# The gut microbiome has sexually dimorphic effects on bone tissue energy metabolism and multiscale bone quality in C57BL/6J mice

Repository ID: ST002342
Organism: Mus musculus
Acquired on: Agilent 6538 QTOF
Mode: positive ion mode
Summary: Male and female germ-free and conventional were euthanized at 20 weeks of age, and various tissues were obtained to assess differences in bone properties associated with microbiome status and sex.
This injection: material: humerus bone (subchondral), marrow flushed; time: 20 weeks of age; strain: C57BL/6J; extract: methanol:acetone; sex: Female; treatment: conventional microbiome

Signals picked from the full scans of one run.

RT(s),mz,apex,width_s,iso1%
1022,204.914,1.4e3,14,-
1023,136.980,3.1e3,178,-
1023,318.871,1.5e3,7,-
1023,276.881,1.2e3,12,-
1025,217.097,4.2e3,31,-
1025,226.901,3.4e3,18,-
1025,120.952,2.5e3,40,-
1025,162.894,1.1e3,7,-
1026,194.879,2.0e3,10,-
1026,196.894,1.2e3,8,-
1027,134.891,5.4e3,40,-
1027,193.928,3.7e3,15,-
1027,215.119,1.4e3,7,-
1029,158.972,3.2e3,10,-
1029,296.882,2.8e3,140,-
1030,138.097,3.9e3,34,-
1030,126.965,1.6e3,15,-
1030,117.931,1.4e3,8,-
1031,184.883,1.9e3,12,-
1033,200.896,2.8e3,80,-
1033,180.894,2.3e3,10,-
1033,110.974,2.0e3,16,-
1034,193.972,2.3e3,140,-
1034,124.936,1.2e3,7,-
1036,110.067,1.9e3,38,-
1036,282.897,1.4e3,8,-
1036,197.876,1.4e3,14,-
1037,105.940,3.0e3,98,-
1037,318.871,1.4e3,12,-
1037,250.878,1.4e3,15,-
1038,144.923,1.7e3,11,-
1041,168.946,2.1e3,14,-
1041,376.842,1.3e3,20,-
1042,1521.950,1.2e3,15,-
1044,250.873,1.7e3,11,-
1045,193.923,3.9e3,29,-
1045,120.949,2.6e3,33,-
1045,237.869,1.9e3,91,-
1045,158.911,1.7e3,15,-
1045,162.912,1.5e3,12,-
1046,138.932,2.8e3,45,-
1046,180.890,2.2e3,16,-
1046,176.986,2.1e3,29,-
1046,100.988,1.8e3,14,-
1046,184.878,1.7e3,12,-
1046,164.925,1.5e3,20,-
1046,120.922,1.4e3,27,-
1046,310.800,1.2e3,12,-
1049,102.951,2.2e3,14,-
1049,124.012,2.0e3,102,-
1050,298.875,2.3e3,259,-
1050,215.119,1.7e3,22,-
1050,196.894,1.5e3,19,-
1052,301.134,2.0e3,34,-
1052,194.879,1.9e3,16,-
1053,124.963,4.3e3,78,-
1053,245.095,1.3e3,16,-
1055,193.928,4.2e3,10,-
1055,190.846,2.5e3,15,-
1055,137.106,1.7e3,15,-
1056,137.958,2.1e3,16,-
1056,126.997,1.4e3,11,-
1059,250.878,1.8e3,20,-
1060,244.910,3.1e3,16,-
1060,138.097,3.0e3,25,-
1060,117.931,2.3e3,23,-
1061,193.923,5.2e3,7,-
1061,220.932,2.5e3,8,-
1061,111.943,1.8e3,14,-
1063,295.147,2.0e3,41,-
1064,112.987,1.5e3,16,-
1067,198.905,2.1e3,16,-
1068,318.871,1.7e3,23,-
1070,138.932,2.0e3,26,-
1070,205.905,1.4e3,38,-
1070,128.948,1.3e3,10,-
1071,217.097,4.0e3,25,-
1071,107.965,2.2e3,48,-
1071,126.997,1.2e3,12,-
1072,278.869,2.5e3,191,-
1074,285.276,1.7e3,14,-
1074,176.926,1.6e3,23,-
1074,198.924,1.3e3,14,-
1075,244.915,4.0e3,64,-
1075,214.859,2.5e3,8,-
1075,132.063,1.9e3,117,-
1075,215.119,1.1e3,12,-
1076,198.909,2.1e3,16,-
1078,110.945,2.6e3,19,-
1078,180.890,2.1e3,18,-
1078,106.047,1.7e3,212,-
1078,192.883,1.7e3,11,-
1080,136.976,2.8e3,23,-
1080,140.981,1.8e3,26,-
1080,288.824,1.6e3,25,-
1080,295.188,1.5e3,27,-
1082,120.918,1.7e3,19,-
1082,110.067,1.7e3,19,-
1083,200.896,3.0e3,44,-
1085,126.997,2.1e3,44,-
1085,144.990,1.7e3,11,-
1085,1521.953,1.4e3,30,-
1086,266.886,2.6e3,23,-
1086,126.124,2.1e3,27,-
1086,139.002,1.9e3,34,-
1086,137.106,1.7e3,11,-
1086,254.860,1.5e3,14,-
1087,193.972,2.8e3,35,-
1087,194.879,2.1e3,60,-
1087,124.012,1.7e3,16,-
1089,168.951,2.6e3,63,-
1089,162.894,2.4e3,56,-
1089,301.134,1.9e3,8,-
1090,100.939,2.8e3,12,-
1090,296.882,2.6e3,74,-
1090,176.926,2.2e3,12,-
1091,111.940,1.8e3,12,-
1091,205.905,1.7e3,19,-
1093,122.946,5.6e3,232,-
1093,244.910,4.0e3,48,-
1094,158.972,3.2e3,12,-
1094,128.948,2.0e3,19,-
1097,295.147,2.1e3,91,-
1097,228.970,1.3e3,15,-
1098,214.854,1.9e3,15,-
1098,138.932,1.6e3,11,-
1098,256.885,1.6e3,11,-
1100,217.097,3.5e3,10,-
1100,110.974,2.5e3,101,-
1100,295.188,1.4e3,12,-
1101,117.931,2.2e3,20,-
1101,353.256,2.0e3,23,-
1101,191.933,1.4e3,19,-
1104,250.873,2.3e3,25,-
1104,196.894,1.6e3,11,-
1104,146.077,1.4e3,12,-
1105,195.909,1.5e3,12,-
1106,120.952,3.1e3,26,-
1106,204.884,2.0e3,8,-
1106,192.883,1.9e3,22,-
1106,270.912,1.9e3,37,-
1106,144.923,1.8e3,20,-
1106,215.119,1.6e3,30,-
1106,276.881,1.2e3,19,-
1108,138.961,1.5e3,18,-
1109,116.992,2.4e3,178,-
1109,218.910,1.7e3,10,-
1109,301.134,1.6e3,8,-
1110,102.940,5.0e3,252,-
1110,112.987,1.5e3,7,-
1112,246.900,4.2e3,158,-
1112,115.975,3.1e3,211,-
1112,139.002,2.4e3,78,-
1112,126.965,2.4e3,7,-
1112,126.124,1.3e3,8,-
1115,150.908,1.9e3,12,-
1116,246.906,3.2e3,16,-
1116,180.894,2.0e3,20,-
1117,220.927,3.2e3,80,-
1117,285.271,2.3e3,7,-
1117,204.889,2.1e3,11,-
1117,246.857,2.1e3,76,-
1120,158.946,1.8e3,7,-
1120,201.883,1.7e3,19,-
1121,176.986,2.7e3,46,-
1121,120.922,1.7e3,7,-
1123,166.936,5.8e3,238,-
1123,195.909,1.6e3,8,-
1124,123.054,3.1e3,257,-
1124,266.886,2.5e3,72,-
1124,192.883,1.6e3,15,-
1125,180.904,2.5e3,33,-
1127,217.103,4.5e3,69,-
1127,150.912,2.0e3,14,-
1127,214.854,1.9e3,10,-
1128,147.028,3.3e3,256,-
1128,162.899,2.8e3,16,-
1128,353.263,1.9e3,23,-
1128,146.893,1.8e3,11,-
1128,144.990,1.7e3,20,-
1129,270.912,2.1e3,22,-
1129,147.087,2.0e3,37,-
1129,195.929,1.3e3,11,-
1131,137.962,3.3e3,69,-
1131,240.953,2.8e3,168,-
1131,197.895,1.9e3,20,-
1131,196.894,1.6e3,20,-
1132,285.276,2.6e3,27,-
1132,250.878,2.4e3,33,-
1132,138.097,2.1e3,11,-
1132,178.024,1.6e3,22,-
1134,217.097,4.4e3,23,-
1134,226.901,3.6e3,129,-
1134,138.994,2.3e3,29,-
1134,124.012,2.0e3,30,-
1135,112.987,2.4e3,18,-
1136,250.873,2.5e3,8,-
1136,120.914,1.9e3,8,-
1138,131.927,7.0e3,207,-
1138,226.896,2.8e3,10,-
1138,168.946,2.8e3,10,-
1138,105.940,2.6e3,97,-
1138,194.879,1.9e3,31,-
1138,126.997,1.9e3,10,-
1138,192.864,1.9e3,14,-
1138,214.956,1.4e3,14,-
1139,244.915,3.9e3,132,-
1140,295.188,1.6e3,7,-
1142,204.884,2.3e3,22,-
1142,144.923,1.5e3,14,-
1143,114.951,4.9e3,41,-
1143,181.981,4.9e3,230,-
1143,180.904,2.3e3,50,-
1143,191.933,2.2e3,18,-
1143,99.998,2.0e3,95,-
1144,110.005,4.7e3,199,-
1144,108.957,4.3e3,91,-
1144,133.924,3.3e3,147,-
1144,190.846,3.0e3,162,-
1144,193.972,2.7e3,27,-
1144,148.906,2.7e3,229,-
1146,168.933,4.7e3,204,-
1146,282.856,2.5e3,146,-
1146,201.883,1.8e3,8,-
1147,246.900,3.5e3,64,-
1147,198.905,2.6e3,93,-
1149,100.928,7.1e3,198,-
1149,200.896,3.2e3,79,-
1149,288.824,2.6e3,61,-
1149,301.134,1.7e3,18,-
1150,162.894,2.9e3,33,-
1150,107.006,2.9e3,174,-
1150,254.838,2.0e3,16,-
1150,285.271,1.9e3,22,-
1150,106.047,1.6e3,22,-
1150,177.000,1.5e3,11,-
1151,123.007,2.9e3,199,-
1151,138.932,2.3e3,78,-
1151,124.012,2.3e3,12,-
1153,114.955,4.7e3,27,-
1153,138.961,1.8e3,11,-
1154,124.963,5.1e3,185,-
1154,1559.909,1.8e3,237,-
1154,158.946,1.6e3,29,-
1155,134.940,4.7e3,147,-
1155,137.962,3.0e3,20,-
1155,138.101,2.3e3,10,-
1155,195.909,2.2e3,18,-
1157,217.103,3.8e3,12,-
1157,193.972,3.0e3,121,-
1157,126.965,2.3e3,19,-
1158,123.962,7.4e3,211,-
1158,136.980,3.3e3,129,-
1158,196.894,2.1e3,29,-
1158,144.990,1.4e3,10,-
1159,183.971,3.7e3,150,-
1159,296.882,1.8e3,75,-
1161,250.873,3.6e3,19,-
1161,220.927,2.7e3,29,-
1164,107.947,7.5e3,177,-
1164,220.932,2.6e3,25,-
1164,128.960,2.4e3,5,-
1165,124.959,3.8e3,12,-
1165,161.981,3.7e3,12,-
1165,178.024,2.2e3,14,-
1165,201.883,1.7e3,14,-
1165,105.008,1.3e3,10,-
1166,150.929,1.6e3,10,-
1168,143.995,3.1e3,48,-
1168,124.012,2.1e3,30,-
1168,192.864,1.6e3,18,-
1169,164.992,2.7e3,223,-
1169,162.899,2.2e3,10,-
1169,162.912,2.1e3,45,-
1169,132.063,1.6e3,8,-
1172,130.982,4.5e3,192,-
1172,197.895,2.2e3,33,-
1172,140.981,1.6e3,25,-
1173,142.974,5.8e3,143,-
1173,168.951,2.6e3,60,-
1173,128.948,2.5e3,93,-
1173,266.880,2.0e3,11,-
1174,226.896,2.5e3,10,-
1174,110.956,2.1e3,16,-
1176,120.949,2.4e3,12,-
1176,278.869,1.9e3,19,-
1176,158.946,1.8e3,19,-
1176,228.954,1.6e3,31,-
1176,106.047,1.6e3,14,-
1177,136.110,2.4e3,22,-
1179,130.998,4.9e3,219,-
1179,226.901,3.5e3,34,-
1179,232.865,1.4e3,8,-
1181,110.941,4.4e3,170,-
1181,110.970,2.1e3,19,-
1181,191.938,1.8e3,18,-
1181,295.188,1.6e3,11,-
1183,116.973,4.3e3,211,-
1183,1243.957,2.6e3,252,-
1183,107.006,1.9e3,18,-
1184,204.884,2.6e3,35,-
1184,126.965,2.2e3,12,-
1187,1221.976,2.5e3,324,-
1188,176.986,2.8e3,69,-
1188,254.838,2.2e3,74,-
1188,195.909,1.9e3,31,-
1188,215.119,1.7e3,18,-
1189,244.910,2.9e3,14,-
1189,112.987,2.3e3,29,-
1189,150.912,1.7e3,8,-
1191,194.879,2.0e3,31,-
1191,266.954,1.8e3,23,-
1192,196.894,1.6e3,11,-
1192,298.875,1.5e3,12,-
1194,158.976,4.8e3,138,-
1195,107.965,2.4e3,16,-
1195,126.997,1.4e3,10,-
1196,217.103,4.4e3,22,-
1196,193.991,3.0e3,240,-
1196,158.946,1.7e3,16,-
1198,114.951,5.7e3,91,-
1198,250.873,2.9e3,30,-
1198,111.940,2.5e3,59,-
1198,174.148,2.2e3,8,-
1198,301.134,1.5e3,31,-
1198,140.981,1.4e3,16,-
1199,108.957,4.1e3,74,-
1199,133.004,2.2e3,12,-
1199,220.927,2.2e3,23,-
1199,201.883,1.8e3,25,-
1199,106.047,1.5e3,35,-
1200,102.053,4.4e3,120,-
1200,220.932,2.9e3,84,-
1202,162.899,2.5e3,18,-
1203,215.083,1.4e3,11,-
1203,237.869,1.2e3,14,-
1204,158.972,4.7e3,10,-
1204,120.949,2.8e3,11,-
1204,150.908,2.0e3,27,-
1204,100.988,1.9e3,15,-
1204,246.857,1.7e3,29,-
1206,115.956,7.3e3,192,-
1206,137.962,2.9e3,38,-
1206,139.002,2.4e3,59,-
1206,195.909,2.0e3,45,-
1206,288.824,1.8e3,52,-
1206,278.869,1.7e3,19,-
1206,195.924,1.4e3,10,-
1206,152.944,1.2e3,12,-
1208,132.899,3.4e3,128,-
1208,191.933,2.1e3,16,-
1208,124.012,1.8e3,12,-
1208,134.988,1.4e3,12,-
1210,246.900,2.6e3,75,-
1211,158.959,1.6e3,15,-
1213,120.964,6.2e3,11,-
1213,136.976,2.5e3,5,-
1213,125.087,2.4e3,63,-
1213,295.188,1.7e3,40,-
1213,132.063,1.6e3,7,-
1213,194.879,1.4e3,10,-
1215,130.922,2.8e3,166,-
1215,226.896,2.8e3,18,-
1215,285.276,2.3e3,37,-
1215,240.953,2.0e3,33,-
1217,158.976,4.4e3,76,-
1217,250.878,1.9e3,10,-
1217,228.954,1.4e3,10,-
1217,149.042,1.4e3,11,-
1218,143.991,2.5e3,20,-
1219,102.951,3.1e3,23,-
1219,114.985,1.8e3,56,-
1219,245.095,1.8e3,33,-
1221,217.097,3.8e3,8,-
1221,146.897,2.4e3,14,-
1223,143.995,2.5e3,54,-
1225,120.964,5.9e3,8,-
1225,117.931,3.1e3,168,-
1225,237.869,1.5e3,11,-
1225,150.929,1.5e3,11,-
1226,180.890,1.8e3,16,-
1226,140.981,1.7e3,14,-
1226,197.895,1.4e3,11,-
1228,217.103,4.0e3,14,-
1228,107.006,2.0e3,52,-
1228,266.954,1.6e3,11,-
1229,196.894,2.1e3,35,-
1229,126.124,1.5e3,11,-
1230,137.962,2.7e3,60,-
1230,228.954,2.1e3,40,-
1230,177.000,1.3e3,19,-
1230,123.027,1.2e3,10,-
1232,124.012,1.6e3,10,-
1233,149.042,1.8e3,14,-
1234,120.949,2.7e3,10,-
1234,176.986,2.6e3,59,-
1234,147.087,2.0e3,59,-
1236,168.951,2.4e3,49,-
1236,128.948,1.8e3,8,-
1236,215.119,1.5e3,16,-
